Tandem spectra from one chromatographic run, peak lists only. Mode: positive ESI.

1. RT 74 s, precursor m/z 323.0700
#ProductMz, I
80.948, 25
81.070, 9
82.945, 13
115.058, 51
155.050, 5
209.025, 40
227.036, 100
228.038, 9
230.882, 5

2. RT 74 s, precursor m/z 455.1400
#ProductMz, I
115.058, 23
209.025, 18
227.036, 41
228.037, 4
323.075, 84
324.077, 11
341.086, 100
342.088, 14

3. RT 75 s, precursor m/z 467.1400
#ProductMz, I
115.058, 13
209.025, 7
221.026, 4
227.036, 21
239.036, 14
323.075, 30
324.077, 4
335.074, 58
336.077, 8
341.086, 36
342.089, 5
353.086, 100
354.088, 12

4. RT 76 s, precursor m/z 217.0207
#ProductMz, I
56.965, 6
73.011, 3
81.070, 16
84.960, 100
102.970, 21
115.058, 70
120.981, 8
134.887, 5
152.897, 5
189.026, 3
207.037, 9
217.021, 10

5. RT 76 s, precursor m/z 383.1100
#ProductMz, I
80.948, 5
115.058, 24
209.025, 19
210.027, 3
227.036, 51
228.037, 7
229.033, 4
233.081, 21
251.047, 11
251.090, 9
269.057, 14
323.075, 81
324.077, 17
325.072, 7
341.086, 100
342.088, 20
343.084, 11

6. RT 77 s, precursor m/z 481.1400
#ProductMz, I
80.948, 5
84.960, 5
115.058, 10
217.021, 22
235.031, 100
236.034, 4
253.042, 15
337.072, 6
349.082, 42
350.093, 7
355.083, 9
367.084, 7

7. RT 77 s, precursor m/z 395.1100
#ProductMz, I
80.948, 10
115.058, 7
155.050, 5
221.026, 5
227.036, 11
233.081, 8
239.035, 19
245.080, 8
263.047, 6
269.058, 6
281.057, 9
335.075, 60
336.077, 14
337.073, 8
353.086, 100
354.088, 19
355.083, 11

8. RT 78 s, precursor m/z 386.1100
#ProductMz, I
80.948, 13
115.058, 28
211.022, 20
229.033, 59
230.034, 23
230.881, 24
231.030, 11
233.081, 19
235.079, 13
253.043, 11
271.055, 18
325.072, 83
326.074, 46
327.070, 32
343.083, 100
344.085, 72
345.080, 40
358.791, 16

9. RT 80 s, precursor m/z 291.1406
#ProductMz, I
80.948, 25
82.945, 7
84.960, 8
115.058, 4
222.885, 4
226.893, 4
233.078, 7
244.903, 7
259.115, 100
260.119, 5
291.141, 49

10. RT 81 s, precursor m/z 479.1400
#ProductMz, I
50.061, 4
80.948, 100
82.945, 40
96.922, 4
115.058, 5
152.877, 5
155.050, 6
172.193, 5
212.870, 5
230.883, 5
335.076, 21
353.087, 20
360.788, 9
365.087, 11

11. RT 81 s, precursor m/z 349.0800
#ProductMz, I
80.948, 7
82.945, 3
84.960, 12
115.058, 33
212.870, 3
214.868, 3
217.021, 17
227.078, 4
230.882, 7
232.878, 7
235.031, 100
236.034, 4
248.892, 4
253.042, 14
344.812, 5
349.083, 10

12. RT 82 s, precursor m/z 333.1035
#ProductMz, I
80.948, 31
82.945, 17
84.960, 7
115.058, 26
155.050, 5
191.058, 10
209.069, 8
219.054, 100
220.055, 11
222.900, 7
230.882, 9
232.878, 10
237.065, 25
240.910, 12
248.892, 4
250.889, 6
333.104, 48

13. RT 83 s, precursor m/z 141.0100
#ProductMz, I
56.965, 4
58.954, 33
80.948, 4
81.070, 4
82.945, 4
84.960, 4
95.086, 4
99.980, 8
100.024, 17
113.964, 4
117.991, 100
118.035, 7
118.991, 8
136.001, 89
137.002, 8

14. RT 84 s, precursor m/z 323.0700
#ProductMz, I
80.948, 28
81.070, 13
82.945, 16
84.960, 3
99.044, 3
115.058, 100
116.061, 4
155.050, 10
209.025, 37
210.026, 5
227.036, 94
228.037, 8
230.882, 5

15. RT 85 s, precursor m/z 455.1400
#ProductMz, I
81.070, 3
115.058, 41
209.025, 16
227.036, 40
323.075, 83
324.077, 10
341.086, 100
342.088, 12

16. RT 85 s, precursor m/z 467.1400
#ProductMz, I
115.058, 26
127.058, 6
209.025, 11
221.025, 3
227.036, 25
239.036, 13
323.075, 37
324.077, 4
335.075, 65
336.077, 8
341.086, 47
342.088, 6
353.086, 100
354.088, 12

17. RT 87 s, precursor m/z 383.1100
#ProductMz, I
80.948, 23
82.945, 12
115.058, 31
209.025, 16
227.036, 45
228.037, 6
230.881, 7
232.879, 7
233.080, 19
251.048, 9
251.091, 9
269.057, 15
323.075, 71
324.078, 16
341.086, 100
342.088, 19
343.083, 8
360.788, 8

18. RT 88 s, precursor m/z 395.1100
#ProductMz, I
80.948, 22
82.945, 4
115.058, 5
127.058, 17
204.935, 9
209.025, 7
227.035, 14
233.082, 10
239.035, 17
245.081, 7
251.048, 7
269.059, 9
281.058, 5
335.075, 53
336.079, 11
353.086, 100
354.089, 20
355.086, 8

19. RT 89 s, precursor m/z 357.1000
#ProductMz, I
80.948, 4
163.028, 6
189.044, 7
207.054, 15
222.900, 5
233.070, 23
240.911, 6
251.080, 11
277.096, 26
321.122, 100
322.126, 5

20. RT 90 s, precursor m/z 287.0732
#ProductMz, I
56.965, 44
74.976, 6
84.960, 12
168.139, 4
177.080, 7
194.904, 5
204.889, 3
212.916, 4
222.900, 22
240.910, 37
241.042, 40
258.921, 5
259.052, 100
264.057, 9
277.063, 5
282.068, 11

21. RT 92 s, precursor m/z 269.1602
#ProductMz, I
57.070, 9
74.931, 4
79.021, 16
80.948, 7
84.960, 4
93.037, 45
135.084, 100
136.088, 4
186.828, 5
204.839, 7
211.038, 5
222.850, 12
240.860, 16
247.031, 5
252.139, 4
258.871, 6

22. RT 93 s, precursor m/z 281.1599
#ProductMz, I
79.021, 5
93.037, 22
133.068, 4
135.084, 45
147.084, 100
148.087, 9
149.080, 7
223.038, 3

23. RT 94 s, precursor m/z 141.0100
#ProductMz, I
56.965, 4
58.954, 37
67.055, 4
80.948, 4
81.070, 5
82.945, 3
84.960, 4
95.086, 28
99.980, 9
100.024, 17
113.964, 4
117.991, 100
118.035, 6
118.991, 8
123.081, 4
136.001, 84
137.002, 7

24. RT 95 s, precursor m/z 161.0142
#ProductMz, I
60.951, 10
69.070, 20
74.932, 5
76.928, 7
77.006, 10
78.924, 21
84.960, 81
101.977, 9
102.970, 22
113.964, 5
118.991, 18
119.988, 100
120.878, 6
120.981, 10
120.989, 4
137.002, 16
137.998, 100
143.997, 10

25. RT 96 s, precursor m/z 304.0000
#ProductMz, I
56.965, 21
80.948, 16
84.960, 7
113.964, 7
147.084, 11
157.068, 8
216.901, 6
241.042, 38
253.042, 11
259.052, 100
264.058, 15
271.052, 30
277.062, 5
280.807, 5
280.990, 39
282.068, 24
294.069, 5
299.000, 34

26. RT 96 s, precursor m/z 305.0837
#ProductMz, I
56.965, 23
74.976, 3
80.948, 5
177.080, 4
241.042, 40
253.041, 4
259.052, 100
260.056, 3
264.057, 16
271.052, 11
277.063, 6
280.989, 4
282.068, 21
282.987, 3

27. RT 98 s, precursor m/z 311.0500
#ProductMz, I
56.965, 9
80.948, 42
82.945, 10
97.101, 5
180.930, 9
198.940, 9
252.057, 12
253.042, 37
264.830, 7
270.068, 21
270.907, 12
271.052, 100
272.055, 6
276.057, 11
288.918, 4
289.062, 5
292.989, 4
294.068, 17

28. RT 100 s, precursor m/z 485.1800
#ProductMz, I
80.948, 12
87.026, 9
102.091, 15
129.073, 52
223.041, 35
229.053, 8
241.051, 100
242.053, 14
243.048, 9
339.109, 70
340.112, 9
351.107, 54
352.110, 11
357.120, 90
358.120, 15
369.118, 82
370.118, 14
371.114, 14

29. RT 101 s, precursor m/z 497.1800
#ProductMz, I
87.026, 6
129.073, 28
223.041, 11
241.051, 29
351.107, 76
352.109, 9
369.118, 100
370.120, 11

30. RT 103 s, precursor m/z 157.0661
#ProductMz, I
74.931, 100
79.054, 5
81.070, 5
107.086, 5
115.957, 7
133.968, 13
151.979, 9
157.068, 98

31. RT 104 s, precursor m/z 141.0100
#ProductMz, I
56.965, 6
58.954, 33
74.931, 3
81.070, 3
82.945, 3
84.960, 5
95.086, 10
99.980, 8
100.024, 20
117.991, 100
118.035, 8
118.991, 8
136.001, 84
137.002, 7

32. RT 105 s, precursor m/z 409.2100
#ProductMz, I
80.948, 16
82.945, 3
129.073, 23
223.041, 3
232.878, 5
241.051, 7
344.776, 3
351.107, 10
362.786, 8
369.118, 17
391.144, 3
391.194, 69
392.199, 6
409.205, 100

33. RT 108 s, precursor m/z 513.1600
#ProductMz, I
87.026, 4
95.086, 4
129.073, 60
221.007, 7
239.018, 96
240.021, 4
257.029, 100
258.032, 4
367.084, 96
368.087, 7
385.095, 46
386.098, 3

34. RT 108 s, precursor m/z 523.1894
#ProductMz, I
84.960, 3
129.073, 38
231.036, 20
249.047, 100
250.050, 4
267.057, 14
377.113, 43
378.117, 3

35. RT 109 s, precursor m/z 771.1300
#ProductMz, I
129.073, 55
186.829, 11
202.842, 4
204.840, 5
222.851, 5
239.019, 4
257.028, 4
348.920, 17
350.916, 68
366.928, 25
367.935, 5
368.927, 87
386.937, 7
476.987, 12
477.990, 6
478.982, 100
479.986, 7
496.996, 20

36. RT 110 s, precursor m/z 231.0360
#ProductMz, I
56.965, 6
69.070, 5
84.960, 100
87.026, 43
95.086, 23
102.970, 20
120.981, 7
129.073, 69
203.041, 4
212.144, 4
221.052, 7
231.036, 16

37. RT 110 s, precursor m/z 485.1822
#ProductMz, I
80.948, 22
87.027, 9
102.091, 5
129.073, 16
169.066, 75
192.845, 16
210.856, 7
223.041, 44
241.051, 100
243.048, 6
339.110, 40
351.108, 75
352.108, 6
353.103, 8
357.121, 42
369.118, 83
370.119, 6
371.115, 18

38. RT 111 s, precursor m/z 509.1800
#ProductMz, I
129.073, 11
141.074, 3
223.041, 8
241.051, 22
253.051, 12
351.107, 34
352.110, 3
363.106, 65
364.109, 7
369.118, 38
370.120, 5
381.118, 100
382.120, 11

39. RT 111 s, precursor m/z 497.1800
#ProductMz, I
87.026, 5
129.073, 19
223.041, 17
241.051, 46
242.053, 3
351.107, 86
352.109, 10
369.118, 100
370.119, 12

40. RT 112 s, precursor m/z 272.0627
#ProductMz, I
84.960, 44
87.026, 12
95.086, 4
102.970, 8
120.981, 4
129.073, 21
166.969, 4
231.036, 17
244.170, 3
249.047, 100
250.050, 3
254.154, 7
267.057, 14

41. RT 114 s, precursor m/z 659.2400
#ProductMz, I
129.073, 13
221.006, 5
221.052, 3
239.018, 61
257.029, 70
367.084, 100
368.087, 7
385.095, 52
386.098, 4

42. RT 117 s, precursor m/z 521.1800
#ProductMz, I
87.024, 3
129.071, 9
223.040, 5
241.051, 16
265.051, 11
351.106, 25
352.108, 3
363.106, 4
369.117, 34
370.118, 5
375.106, 54
376.109, 7
381.118, 8
393.117, 100
394.119, 14

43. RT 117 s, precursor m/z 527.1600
#ProductMz, I
87.026, 23
129.073, 24
141.073, 12
239.017, 44
241.015, 79
253.015, 48
253.041, 22
257.029, 44
259.025, 99
269.028, 30
271.025, 49
369.081, 61
379.085, 22
380.087, 25
381.078, 100
387.093, 23
398.110, 27
399.092, 74

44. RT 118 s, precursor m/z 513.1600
#ProductMz, I
87.026, 7
129.073, 12
221.007, 5
239.018, 82
243.048, 6
244.050, 4
245.046, 4
257.028, 100
355.101, 6
366.107, 8
367.083, 83
368.087, 5
371.114, 4
372.117, 7
373.113, 6
383.115, 8
384.117, 14
385.094, 47

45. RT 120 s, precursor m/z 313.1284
#ProductMz, I
56.965, 35
74.975, 5
147.084, 37
167.053, 54
203.096, 11
249.046, 6
255.057, 21
267.057, 31
272.084, 8
273.068, 62
278.072, 6
285.068, 100
286.071, 5
290.072, 9
296.083, 7
303.078, 7
308.083, 19
313.129, 22

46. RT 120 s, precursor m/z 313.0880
#ProductMz, I
56.965, 42
74.976, 7
147.084, 27
167.053, 36
203.096, 11
221.106, 5
249.046, 5
255.057, 19
267.057, 28
272.085, 7
273.068, 55
278.073, 4
285.068, 100
286.071, 4
290.073, 9
296.083, 6
303.078, 8
308.084, 16

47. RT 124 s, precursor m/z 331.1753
#ProductMz, I
56.965, 11
161.100, 100
162.103, 3
171.084, 55
183.082, 3
203.096, 5
267.057, 23
273.068, 7
285.068, 77
286.071, 4
290.073, 15
291.029, 6
303.078, 6
308.083, 23
309.003, 3
309.042, 10

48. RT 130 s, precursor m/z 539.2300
#ProductMz, I
87.026, 3
101.042, 6
109.101, 6
143.089, 34
237.056, 12
255.067, 42
379.138, 67
380.140, 8
397.149, 100
398.151, 11

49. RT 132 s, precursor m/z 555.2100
#ProductMz, I
101.042, 6
109.101, 4
143.089, 45
235.022, 6
253.034, 82
271.044, 100
272.047, 3
395.115, 83
396.119, 5
413.126, 39

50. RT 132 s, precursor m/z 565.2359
#ProductMz, I
84.960, 3
101.042, 3
143.089, 21
245.052, 19
263.062, 100
264.065, 3
281.073, 16
405.144, 41
406.149, 3

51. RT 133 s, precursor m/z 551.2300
#ProductMz, I
101.042, 5
109.101, 4
143.089, 26
155.089, 8
237.056, 13
249.053, 4
255.067, 38
263.062, 9
267.066, 15
379.138, 34
380.141, 5
390.170, 4
391.136, 66
392.140, 9
397.149, 48
398.152, 6
409.148, 100
410.151, 12

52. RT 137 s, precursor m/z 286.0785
#ProductMz, I
84.960, 29
87.026, 4
101.042, 13
102.970, 5
109.101, 12
143.089, 41
222.899, 5
226.123, 3
240.910, 10
241.146, 12
245.051, 16
251.176, 5
263.062, 100
264.065, 5
268.169, 7
268.202, 5
281.073, 18

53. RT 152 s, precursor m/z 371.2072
#ProductMz, I
69.070, 4
175.115, 80
176.119, 6
187.115, 13
195.084, 5
197.099, 100
198.102, 5
301.099, 4

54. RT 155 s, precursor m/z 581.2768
#ProductMz, I
89.060, 3
101.042, 5
115.058, 5
123.117, 4
157.105, 21
251.072, 9
269.082, 38
270.084, 5
407.169, 63
408.172, 9
425.180, 100
426.181, 18

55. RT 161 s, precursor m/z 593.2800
#ProductMz, I
81.070, 3
101.042, 12
115.058, 6
135.117, 5
157.105, 28
169.105, 14
251.072, 8
263.073, 4
269.082, 35
281.082, 16
407.169, 26
419.169, 61
420.170, 10
425.180, 44
426.182, 7
437.180, 100
438.183, 15

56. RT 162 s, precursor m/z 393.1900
#ProductMz, I
147.027, 6
149.024, 13
150.027, 8
161.042, 11
175.115, 14
187.115, 45
189.074, 9
195.084, 100
196.087, 5
199.115, 79
207.084, 94
208.087, 6
219.086, 5
313.098, 6
325.100, 6
393.192, 8

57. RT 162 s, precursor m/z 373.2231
#ProductMz, I
77.006, 4
81.070, 3
175.115, 31
187.115, 100
188.118, 4
199.115, 72
200.118, 4

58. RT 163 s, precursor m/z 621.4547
#ProductMz, I
89.060, 9
101.042, 12
157.105, 20
169.105, 32
267.050, 36
277.077, 8
279.049, 45
285.059, 53
289.077, 22
297.060, 100
309.058, 20
435.145, 50
446.184, 9
447.146, 51
448.150, 8
451.177, 7
453.158, 39
465.161, 38

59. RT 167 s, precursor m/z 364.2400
#ProductMz, I
57.070, 3
69.070, 3
77.006, 4
83.086, 6
175.115, 16
176.119, 3
187.115, 3
189.131, 100
190.134, 20

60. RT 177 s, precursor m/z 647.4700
#ProductMz, I
59.050, 8
89.060, 4
101.042, 3
115.058, 4
149.133, 4
171.121, 16
183.120, 18
277.087, 8
283.097, 14
295.099, 40
447.201, 57
448.201, 15
459.202, 28
460.204, 5
465.211, 100
466.213, 21
477.212, 54
478.212, 17

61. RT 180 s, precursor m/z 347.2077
#ProductMz, I
77.006, 4
81.070, 4
95.086, 7
109.101, 3
147.084, 14
189.131, 4
201.131, 100
202.135, 5
314.211, 4
329.199, 4
347.210, 11

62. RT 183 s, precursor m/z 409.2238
#ProductMz, I
149.042, 4
161.042, 16
163.058, 7
175.058, 4
189.131, 31
201.131, 38
203.089, 4
209.100, 56
221.100, 100
222.103, 6

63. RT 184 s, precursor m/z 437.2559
#ProductMz, I
119.049, 5
189.131, 5
201.131, 13
202.135, 3
213.131, 60
214.134, 6
215.147, 18
223.115, 11
225.131, 100
226.135, 7
237.131, 39

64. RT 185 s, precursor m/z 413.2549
#ProductMz, I
81.070, 4
95.086, 4
163.148, 4
189.131, 10
201.131, 68
202.134, 3
213.131, 100
214.134, 6
225.131, 42

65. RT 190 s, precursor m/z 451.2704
#ProductMz, I
95.085, 3
109.101, 3
203.147, 14
215.147, 100
216.150, 7
223.115, 8
224.118, 5
225.131, 20
226.134, 6
227.147, 42
228.150, 6
235.115, 3
237.131, 98
238.134, 10
249.131, 25

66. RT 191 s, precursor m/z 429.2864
#ProductMz, I
109.101, 4
203.147, 15
215.147, 100
216.150, 8
227.147, 32

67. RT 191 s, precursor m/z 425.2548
#ProductMz, I
163.058, 6
177.073, 11
201.131, 4
203.147, 31
205.105, 3
213.131, 8
223.115, 100
224.119, 8
225.131, 9
237.131, 6

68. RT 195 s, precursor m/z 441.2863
#ProductMz, I
95.086, 4
203.147, 12
215.147, 63
216.150, 4
227.147, 100
228.150, 6
239.147, 34

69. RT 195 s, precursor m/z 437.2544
#ProductMz, I
149.042, 8
161.042, 4
163.058, 8
177.073, 6
203.147, 17
215.147, 42
223.115, 100
224.119, 6
235.115, 58
236.118, 4

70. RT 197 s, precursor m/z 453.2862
#ProductMz, I
95.085, 4
215.147, 32
216.150, 4
227.147, 100
228.150, 7
239.147, 93
240.150, 6
251.147, 4

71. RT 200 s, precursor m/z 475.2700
#ProductMz, I
95.086, 6
109.101, 5
203.147, 18
215.147, 71
216.151, 5
227.147, 76
228.150, 5
235.115, 17
236.119, 9
237.131, 44
238.133, 5
239.147, 100
240.150, 9
241.163, 7
247.116, 6
249.131, 42
261.131, 47
273.132, 15

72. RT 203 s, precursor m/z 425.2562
#ProductMz, I
135.026, 3
149.042, 9
163.058, 13
175.058, 3
203.147, 43
222.186, 8
223.115, 100
224.121, 5
235.115, 28

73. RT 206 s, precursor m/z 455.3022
#ProductMz, I
95.084, 4
215.147, 6
217.162, 7
227.147, 59
228.150, 9
229.162, 100
230.166, 7
239.147, 10
240.150, 4
241.162, 18

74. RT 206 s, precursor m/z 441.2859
#ProductMz, I
77.006, 3
81.070, 4
95.086, 7
109.101, 4
177.164, 4
203.147, 15
215.147, 64
216.150, 3
227.147, 100
228.150, 6
239.147, 55
240.150, 4
251.147, 3

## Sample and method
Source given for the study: environmental samples
MS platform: Q Exactive
Preparation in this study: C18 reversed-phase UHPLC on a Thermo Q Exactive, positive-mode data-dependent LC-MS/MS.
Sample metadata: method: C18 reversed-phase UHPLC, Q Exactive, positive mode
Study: EMP 500 Metabolomics
